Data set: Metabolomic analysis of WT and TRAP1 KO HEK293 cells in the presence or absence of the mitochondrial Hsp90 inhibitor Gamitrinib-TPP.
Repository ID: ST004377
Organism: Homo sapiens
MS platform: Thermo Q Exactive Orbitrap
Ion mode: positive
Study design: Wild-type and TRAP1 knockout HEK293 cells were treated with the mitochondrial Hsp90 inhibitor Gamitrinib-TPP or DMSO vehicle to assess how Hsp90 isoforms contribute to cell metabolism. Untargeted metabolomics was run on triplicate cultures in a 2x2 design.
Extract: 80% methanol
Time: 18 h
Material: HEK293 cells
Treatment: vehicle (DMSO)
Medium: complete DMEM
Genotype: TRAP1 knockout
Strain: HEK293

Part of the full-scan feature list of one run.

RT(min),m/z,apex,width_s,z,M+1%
7.60,104.071,3.8e5,38,1,6
7.62,132.102,6.5e7,15,1,7
7.62,86.096,4.3e6,10,1,6
7.62,176.066,1.2e6,15,1,7
7.64,248.149,2.7e5,13,1,11
7.66,171.076,4.4e5,13,1,9
7.66,132.098,3.2e5,6,1,5
7.72,162.076,3.6e5,14,1,8
7.83,328.139,3.3e5,13,-,-
7.92,81.045,1.1e6,9,-,-
7.92,178.086,4.4e5,13,1,11
7.96,205.097,3.7e6,17,1,12
7.96,188.071,1.9e6,17,1,12
7.96,130.159,5.1e5,93,-,-
7.96,249.061,3.7e5,16,1,14
7.99,159.092,2.7e5,16,-,-
8.01,294.154,5.6e5,18,1,13
8.03,83.060,1.5e6,25,-,-
8.03,194.022,5.6e5,16,1,6
8.03,141.066,5.5e5,13,1,6
8.03,104.053,2.7e5,14,1,5
8.05,150.058,1.5e7,14,1,0
8.05,133.032,1.8e6,14,1,6
8.05,81.045,1.1e6,23,-,-
8.05,151.062,8.2e5,14,1,7
8.11,135.003,5.9e5,18,-,-
8.35,128.953,9.2e5,55,1,2
8.40,222.005,3.9e5,55,1,6
8.49,104.992,5.9e5,266,1,3
8.51,181.028,2.0e6,182,-,-
8.51,165.051,9.0e5,184,-,-
8.51,162.050,4.9e5,12,1,7
8.59,118.086,2.0e7,15,1,0
8.59,119.089,1.1e6,15,1,3
8.59,72.081,1.0e6,15,1,5
8.61,160.034,1.2e6,16,1,5
8.61,116.066,4.1e5,6,-,-
8.63,81.045,1.0e6,42,-,-
8.63,132.102,6.7e5,26,-,-
8.65,116.071,7.1e7,15,1,0
8.65,117.074,3.8e6,15,1,2
8.65,83.060,1.5e6,36,-,-
8.65,70.065,1.0e6,12,1,6
8.65,124.087,9.4e5,28,-,-
8.65,146.165,5.4e5,165,1,10
8.65,215.040,3.7e5,14,1,8
8.65,157.097,2.4e5,9,1,11
8.67,325.038,1.0e6,15,1,10
8.67,303.056,4.7e5,13,1,14
8.69,174.014,1.2e6,16,1,5
8.69,123.055,2.7e5,102,-,-
8.72,170.092,1.9e6,16,-,-
8.74,141.066,4.1e5,15,1,5
8.78,104.071,4.6e5,84,-,-
8.98,83.060,1.6e6,6,-,-
9.02,162.105,3.1e5,10,-,-
9.06,136.076,9.7e5,6,-,-
9.08,162.105,4.9e5,16,-,-
9.10,222.055,1.0e6,174,1,9
9.10,192.024,7.4e5,16,1,6
9.10,147.121,5.5e5,5,1,5
9.10,206.077,4.5e5,40,1,6
9.10,241.049,4.0e5,121,-,-
9.12,162.112,7.6e7,15,1,8
9.12,184.094,5.9e5,15,1,8
9.12,163.110,2.9e5,15,-,-
9.14,160.133,3.5e6,15,1,9
9.14,83.060,2.0e6,14,-,-
9.14,105.042,1.1e6,178,-,-
9.16,146.117,1.1e7,15,1,8
9.18,182.081,1.2e7,16,1,10
9.18,136.076,1.4e6,13,1,8
9.18,165.054,1.3e6,16,1,9
9.20,226.045,1.1e6,18,1,10
9.20,123.044,2.4e5,15,-,-
9.22,139.050,8.1e5,13,1,6
9.25,83.060,1.7e6,12,-,-
9.27,144.102,6.7e5,17,1,8
9.44,104.107,1.7e6,7,-,-
9.46,128.953,1.1e6,70,-,-
9.49,122.081,8.7e5,25,1,7
9.49,170.092,6.9e5,15,-,-
9.49,125.071,4.3e5,26,-,-
9.49,144.927,2.4e5,48,-,-
9.51,104.107,3.3e6,4,-,-
9.57,81.045,8.3e5,13,-,-
9.71,205.068,3.0e5,21,1,5
9.73,104.107,5.7e6,9,1,0
9.75,105.110,3.3e5,27,-,-
9.79,104.107,4.9e6,15,1,0
9.79,104.071,1.3e6,21,1,4
9.79,385.129,2.6e5,14,1,15
9.86,166.053,1.4e6,12,1,5
9.86,188.035,8.9e5,13,1,5
9.90,234.077,8.3e5,22,-,-
9.92,203.052,1.6e6,16,1,6
9.94,81.045,8.7e5,13,-,-
9.94,125.071,5.4e5,22,-,-
9.94,244.079,3.8e5,18,1,10
9.96,132.067,2.0e6,16,1,7
